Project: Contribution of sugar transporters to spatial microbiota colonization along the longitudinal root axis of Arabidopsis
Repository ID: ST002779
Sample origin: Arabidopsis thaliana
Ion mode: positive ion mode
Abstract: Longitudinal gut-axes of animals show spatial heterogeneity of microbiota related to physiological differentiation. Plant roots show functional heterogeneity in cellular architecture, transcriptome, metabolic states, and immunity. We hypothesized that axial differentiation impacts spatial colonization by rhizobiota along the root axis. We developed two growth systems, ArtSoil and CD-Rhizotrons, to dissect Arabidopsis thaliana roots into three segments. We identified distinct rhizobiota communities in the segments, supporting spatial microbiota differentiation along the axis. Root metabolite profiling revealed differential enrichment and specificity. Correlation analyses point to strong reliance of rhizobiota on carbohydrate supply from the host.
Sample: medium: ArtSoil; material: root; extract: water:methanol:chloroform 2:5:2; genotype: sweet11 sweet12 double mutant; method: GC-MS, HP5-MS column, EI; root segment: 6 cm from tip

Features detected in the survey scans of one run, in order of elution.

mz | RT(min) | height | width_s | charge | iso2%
154.9 | 7.05 | 1.9e3 | 2 | - | -
150.0 | 7.08 | 6.1e3 | 1 | - | -
151.0 | 7.08 | 1.8e3 | 2 | - | -
121.9 | 7.08 | 1.8e3 | 2 | - | -
129.0 | 7.13 | 5.8e3 | 2 | - | -
137.0 | 7.13 | 2.8e3 | 2 | - | -
99.0 | 7.13 | 1.1e4 | 2 | - | -
85.1 | 7.13 | 1.1e4 | 2 | - | -
189.1 | 7.13 | 1.0e4 | 1 | - | -
114.0 | 7.13 | 9.8e3 | 1 | - | -
113.0 | 7.13 | 9.2e3 | 2 | - | -
151.0 | 7.13 | 8.7e3 | 2 | - | -
165.0 | 7.13 | 6.9e3 | 2 | - | -
143.0 | 7.13 | 5.0e3 | 2 | - | -
84.0 | 7.13 | 4.1e3 | 2 | - | -
128.0 | 7.13 | 3.0e3 | 2 | - | -
66.9 | 7.13 | 5.6e3 | 3 | - | -
166.0 | 7.13 | 1.7e3 | 2 | - | -
177.0 | 7.15 | 4.1e3 | 2 | - | -
281.0 | 7.15 | 2.9e3 | 3 | - | -
339.0 | 7.15 | 2.4e3 | 1 | 1 | 29
323.0 | 7.16 | 2.3e3 | 1 | - | -
154.0 | 7.16 | 2.2e3 | 2 | - | -
249.0 | 7.16 | 2.1e3 | 1 | 1 | -
81.0 | 7.16 | 9.7e3 | 1 | - | -
111.0 | 7.16 | 7.9e3 | 1 | - | -
250.9 | 7.16 | 2.7e3 | 2 | - | -
109.0 | 7.16 | 2.0e3 | 2 | - | -
142.0 | 7.17 | 1.3e4 | 3 | - | -
113.0 | 7.17 | 8.0e3 | 2 | - | -
112.0 | 7.17 | 3.0e3 | 2 | - | -
98.0 | 7.17 | 2.8e3 | 2 | - | -
101.0 | 7.21 | 6.1e3 | 2 | - | -
99.0 | 7.21 | 2.1e3 | 1 | - | -
71.1 | 7.21 | 1.4e4 | 1 | - | -
129.0 | 7.21 | 4.5e3 | 2 | - | -
116.1 | 7.21 | 3.5e3 | 2 | - | -
173.0 | 7.21 | 3.4e3 | 1 | - | -
160.0 | 7.21 | 1.9e3 | 2 | - | -
151.0 | 7.22 | 1.6e3 | 2 | - | -
